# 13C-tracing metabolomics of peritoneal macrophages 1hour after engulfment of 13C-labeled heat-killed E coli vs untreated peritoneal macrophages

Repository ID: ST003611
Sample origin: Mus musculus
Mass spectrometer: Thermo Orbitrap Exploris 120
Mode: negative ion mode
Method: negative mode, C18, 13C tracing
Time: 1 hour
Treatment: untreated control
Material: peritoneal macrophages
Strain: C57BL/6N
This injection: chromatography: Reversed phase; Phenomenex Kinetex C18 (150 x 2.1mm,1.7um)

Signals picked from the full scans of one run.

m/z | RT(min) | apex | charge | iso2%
355.286 | 2.36 | 4.4e5 | - | -
211.170 | 2.36 | 2.8e5 | - | -
261.985 | 2.36 | 1.6e5 | - | -
600.511 | 2.36 | 1.3e5 | - | -
473.403 | 2.36 | 1.0e5 | - | -
743.543 | 2.36 | 2.5e5 | - | -
397.333 | 2.36 | 1.7e5 | - | -
431.320 | 2.36 | 1.5e5 | - | -
315.145 | 2.36 | 1.3e5 | - | -
327.180 | 2.37 | 6.7e5 | - | -
313.275 | 2.37 | 4.6e5 | - | -
525.201 | 2.37 | 4.2e5 | 1 | -
143.902 | 2.37 | 4.2e5 | - | -
472.258 | 2.37 | 2.4e5 | - | -
441.359 | 2.37 | 2.3e5 | - | -
702.536 | 2.37 | 2.0e5 | - | -
411.234 | 2.37 | 1.6e5 | - | -
127.001 | 2.37 | 1.5e5 | - | -
331.140 | 2.37 | 1.4e5 | - | -
321.211 | 2.37 | 1.3e5 | - | -
307.200 | 2.37 | 2.2e5 | - | -
367.285 | 2.37 | 6.2e5 | - | -
541.466 | 2.37 | 1.4e5 | - | -
194.049 | 2.37 | 1.4e5 | - | -
406.307 | 2.37 | 1.1e5 | - | -
795.518 | 2.38 | 6.1e5 | 1 | -
75.009 | 2.38 | 1.8e5 | - | -
729.563 | 2.38 | 1.6e5 | - | -
460.355 | 2.38 | 1.6e5 | - | -
183.012 | 2.38 | 1.2e5 | - | -
720.498 | 2.38 | 4.3e5 | - | -
745.558 | 2.38 | 3.3e5 | - | -
295.228 | 2.38 | 2.4e5 | - | -
473.367 | 2.38 | 2.2e5 | - | -
512.290 | 2.38 | 1.4e5 | - | -
739.512 | 2.38 | 1.1e5 | - | -
611.384 | 2.39 | 4.6e5 | - | -
203.093 | 2.39 | 1.7e5 | - | -
229.145 | 2.39 | 1.7e5 | - | -
769.558 | 2.39 | 1.7e5 | - | -
305.216 | 2.39 | 1.3e5 | - | -
342.173 | 2.39 | 3.1e5 | - | -
390.329 | 2.39 | 1.9e5 | - | -
111.929 | 2.39 | 1.8e5 | - | -
821.534 | 2.39 | 1.7e5 | - | -
211.134 | 2.39 | 1.5e5 | - | -
175.874 | 2.40 | 1.4e5 | - | -
755.655 | 2.40 | 1.4e5 | - | -
66.010 | 2.40 | 1.3e5 | - | -
521.387 | 2.40 | 1.1e5 | - | -
673.563 | 2.40 | 6.3e5 | 1 | -
768.554 | 2.40 | 2.9e5 | - | -
754.503 | 2.40 | 2.7e5 | - | -
217.108 | 2.40 | 2.0e5 | - | -
597.368 | 2.40 | 1.8e5 | - | -
681.480 | 2.40 | 1.6e5 | - | -
175.061 | 2.40 | 1.5e5 | - | -
607.444 | 2.41 | 3.4e5 | - | -
337.234 | 2.41 | 1.8e5 | - | -
331.140 | 2.41 | 1.4e5 | - | -
113.989 | 2.41 | 1.4e5 | - | -
443.232 | 2.41 | 1.1e5 | - | -
361.187 | 2.41 | 5.5e5 | - | -
79.957 | 2.41 | 5.2e5 | - | -
425.328 | 2.41 | 4.7e5 | - | -
301.166 | 2.41 | 4.5e5 | - | -
337.143 | 2.41 | 3.4e5 | - | -
379.244 | 2.41 | 3.1e5 | - | -
580.340 | 2.41 | 2.3e5 | - | -
160.038 | 2.41 | 1.7e5 | - | -
453.359 | 2.41 | 1.6e5 | - | -
72.993 | 2.41 | 1.4e5 | - | -
737.493 | 2.41 | 1.3e5 | - | -
197.082 | 2.41 | 1.2e5 | - | -
217.072 | 2.41 | 2.4e5 | - | -
341.206 | 2.41 | 1.7e5 | - | -
122.976 | 2.41 | 1.6e5 | - | -
393.296 | 2.41 | 1.5e5 | - | -
100.934 | 2.41 | 1.4e5 | - | -
344.175 | 2.42 | 2.6e5 | - | -
126.905 | 2.42 | 1.8e5 | - | -
397.333 | 2.42 | 1.5e5 | - | -
814.559 | 2.42 | 1.4e5 | - | -
373.187 | 2.42 | 1.4e5 | - | -
98.025 | 2.42 | 1.3e5 | - | -
371.317 | 2.42 | 4.8e5 | - | -
627.539 | 2.42 | 2.5e5 | - | -
251.096 | 2.42 | 2.3e5 | - | -
721.482 | 2.42 | 1.4e5 | - | -
137.892 | 2.42 | 1.2e5 | - | -
129.019 | 2.43 | 7.8e5 | - | -
342.178 | 2.43 | 7.1e5 | - | -
401.141 | 2.43 | 3.0e5 | - | -
431.320 | 2.43 | 1.8e5 | - | -
419.152 | 2.43 | 1.1e5 | - | -
701.513 | 2.43 | 1.1e5 | - | -
313.165 | 2.43 | 6.7e5 | - | -
145.051 | 2.43 | 3.8e5 | - | -
392.284 | 2.43 | 2.6e5 | - | -
267.144 | 2.43 | 2.3e5 | - | -
547.422 | 2.43 | 1.8e5 | - | -
345.155 | 2.43 | 1.6e5 | - | -
287.150 | 2.43 | 1.3e5 | - | -
397.254 | 2.44 | 4.5e5 | - | -
804.612 | 2.44 | 1.9e5 | - | -
315.145 | 2.44 | 1.7e5 | - | -
470.286 | 2.44 | 1.6e5 | - | -
672.497 | 2.44 | 1.5e5 | - | -
315.181 | 2.44 | 1.5e5 | - | -
830.591 | 2.44 | 1.3e5 | - | -
95.952 | 2.44 | 1.0e5 | - | -
255.124 | 2.44 | 1.0e5 | - | -
145.087 | 2.44 | 1.6e5 | - | -
740.636 | 2.44 | 1.5e5 | - | -
724.486 | 2.44 | 1.4e5 | - | -
115.004 | 2.44 | 1.1e5 | - | -
601.524 | 2.45 | 4.6e5 | 1 | -
120.032 | 2.45 | 4.0e5 | - | -
325.275 | 2.45 | 3.4e5 | - | -
599.508 | 2.45 | 2.8e5 | - | -
128.933 | 2.45 | 1.5e5 | - | -
577.432 | 2.45 | 1.4e5 | - | -
794.570 | 2.45 | 1.4e5 | - | -
729.626 | 2.45 | 1.2e5 | - | -
771.518 | 2.45 | 5.1e5 | - | -
307.205 | 2.45 | 1.6e5 | - | -
299.202 | 2.46 | 4.7e5 | - | -
629.497 | 2.46 | 2.9e5 | - | -
297.280 | 2.46 | 2.6e5 | - | -
169.087 | 2.46 | 1.8e5 | - | -
115.076 | 2.46 | 1.6e5 | - | -
669.298 | 2.46 | 1.5e5 | - | -
533.352 | 2.46 | 8.0e5 | - | -
555.482 | 2.46 | 2.8e5 | - | -
469.354 | 2.46 | 1.8e5 | - | -
66.010 | 2.46 | 1.6e5 | - | -
395.316 | 2.46 | 1.2e5 | - | -
122.976 | 2.46 | 1.1e5 | - | -
283.137 | 2.46 | 1.1e5 | - | -
314.168 | 2.46 | 1.9e5 | - | -
294.183 | 2.46 | 1.5e5 | - | -
321.211 | 2.46 | 1.5e5 | - | -
331.176 | 2.46 | 1.5e5 | - | -
595.370 | 2.46 | 1.5e5 | - | -
341.181 | 2.46 | 1.3e5 | - | -
174.049 | 2.46 | 1.1e5 | - | -
751.548 | 2.47 | 6.9e5 | 1 | -
261.985 | 2.47 | 1.8e5 | - | -
283.228 | 2.47 | 1.8e5 | - | -
114.020 | 2.47 | 1.5e5 | - | -
277.051 | 2.47 | 1.4e5 | - | -
641.572 | 2.47 | 1.3e5 | - | -
229.181 | 2.47 | 1.2e5 | - | -
239.092 | 2.47 | 1.1e5 | - | -
444.245 | 2.47 | 7.2e5 | - | -
332.174 | 2.47 | 2.7e5 | - | -
563.248 | 2.47 | 2.2e5 | - | -
227.015 | 2.47 | 2.0e5 | - | -
769.559 | 2.47 | 1.5e5 | - | -
189.077 | 2.47 | 1.4e5 | - | -
307.200 | 2.47 | 1.3e5 | - | -
590.267 | 2.47 | 1.3e5 | - | -
832.607 | 2.47 | 1.2e5 | - | -
750.500 | 2.47 | 1.1e5 | - | -
885.549 | 2.47 | 9.6e4 | - | -
585.529 | 2.48 | 8.0e5 | - | -
775.549 | 2.48 | 6.0e5 | - | -
309.174 | 2.48 | 3.9e5 | - | -
557.498 | 2.48 | 3.9e5 | - | -
466.310 | 2.48 | 2.4e5 | - | -
611.329 | 2.48 | 2.2e5 | - | -
699.497 | 2.48 | 1.5e5 | - | -
714.507 | 2.48 | 1.4e5 | - | -
681.480 | 2.48 | 1.4e5 | - | -
821.566 | 2.48 | 1.1e5 | - | -
543.482 | 2.48 | 8.2e5 | - | -
227.202 | 2.48 | 8.0e5 | 1 | -
277.184 | 2.48 | 5.6e5 | - | -
613.560 | 2.48 | 5.3e5 | - | -
833.519 | 2.48 | 4.8e5 | - | -
327.191 | 2.48 | 2.5e5 | - | -
411.348 | 2.48 | 2.2e5 | - | -
383.280 | 2.48 | 1.7e5 | - | -
317.161 | 2.48 | 1.4e5 | - | -
512.290 | 2.48 | 1.2e5 | - | -
83.050 | 2.48 | 1.2e5 | - | -
389.346 | 2.48 | 1.1e5 | - | -
545.388 | 2.48 | 9.6e4 | - | -
79.957 | 2.49 | 4.0e5 | - | -
389.287 | 2.49 | 3.5e5 | - | -
442.266 | 2.49 | 1.7e5 | - | -
453.359 | 2.49 | 1.4e5 | - | -
117.933 | 2.49 | 1.3e5 | - | -
197.082 | 2.49 | 1.3e5 | - | -
677.449 | 2.49 | 1.2e5 | - | -
603.448 | 2.49 | 1.1e5 | - | -
366.222 | 2.49 | 8.2e5 | - | -
117.056 | 2.49 | 4.2e5 | - | -
371.317 | 2.49 | 3.2e5 | - | -
275.114 | 2.49 | 1.3e5 | - | -
